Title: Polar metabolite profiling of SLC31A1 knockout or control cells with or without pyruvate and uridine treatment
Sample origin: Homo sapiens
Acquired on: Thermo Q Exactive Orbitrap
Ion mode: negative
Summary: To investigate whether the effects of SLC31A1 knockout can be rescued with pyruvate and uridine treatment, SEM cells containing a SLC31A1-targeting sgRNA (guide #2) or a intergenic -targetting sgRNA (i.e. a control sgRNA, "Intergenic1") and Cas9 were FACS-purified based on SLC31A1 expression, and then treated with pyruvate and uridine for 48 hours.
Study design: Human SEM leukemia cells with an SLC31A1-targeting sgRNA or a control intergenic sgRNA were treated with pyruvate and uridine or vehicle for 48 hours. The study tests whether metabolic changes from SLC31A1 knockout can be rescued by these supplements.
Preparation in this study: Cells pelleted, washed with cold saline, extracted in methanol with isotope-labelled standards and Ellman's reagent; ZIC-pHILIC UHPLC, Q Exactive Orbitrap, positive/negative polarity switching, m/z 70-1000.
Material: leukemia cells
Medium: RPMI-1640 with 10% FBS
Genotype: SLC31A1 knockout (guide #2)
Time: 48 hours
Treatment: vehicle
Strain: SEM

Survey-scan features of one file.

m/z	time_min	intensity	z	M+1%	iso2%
99.020	17.54	8.1e4	-	-	-
111.009	17.56	6.1e5	-	-	-
99.009	17.56	5.4e5	-	-	-
117.019	17.56	5.3e5	1	4	-
140.978	17.59	7.1e5	-	-	-
140.035	17.59	7.7e4	-	-	-
109.041	17.61	2.3e5	-	-	-
162.952	17.61	2.2e5	-	-	-
115.076	17.61	1.0e5	-	-	-
151.051	17.61	8.1e4	-	-	-
96.977	17.64	1.7e5	-	-	-
74.962	17.64	9.7e4	-	-	-
966.018	17.64	9.2e4	-	-	-
944.028	17.64	8.6e4	-	-	-
355.873	17.66	9.0e4	-	-	-
478.858	17.66	7.5e4	-	-	-
350.871	17.66	7.4e4	-	-	-
228.913	17.68	1.0e5	-	-	-
124.972	17.69	2.4e5	-	-	-
122.963	17.69	1.9e5	-	-	-
294.920	17.69	1.9e5	-	-	-
200.998	17.69	1.5e5	-	-	-
228.014	17.69	8.0e4	-	-	-
127.004	17.71	4.1e5	-	-	-
129.031	17.71	2.0e5	-	-	-
227.021	17.71	1.8e5	-	-	-
140.934	17.71	1.8e5	-	-	-
120.972	17.71	1.4e5	-	-	-
335.931	17.71	1.2e5	-	-	-
73.978	17.71	1.0e5	-	-	-
590.816	17.71	1.0e5	-	-	-
417.862	17.71	9.9e4	-	-	-
860.053	17.74	6.2e5	-	-	-
147.963	17.74	4.4e5	-	-	-
228.941	17.74	4.2e5	-	-	-
150.963	17.74	3.1e5	-	-	-
378.886	17.74	2.5e5	-	-	-
79.864	17.74	2.0e5	-	-	-
483.874	17.74	1.5e5	-	-	-
103.413	17.74	1.4e5	-	-	-
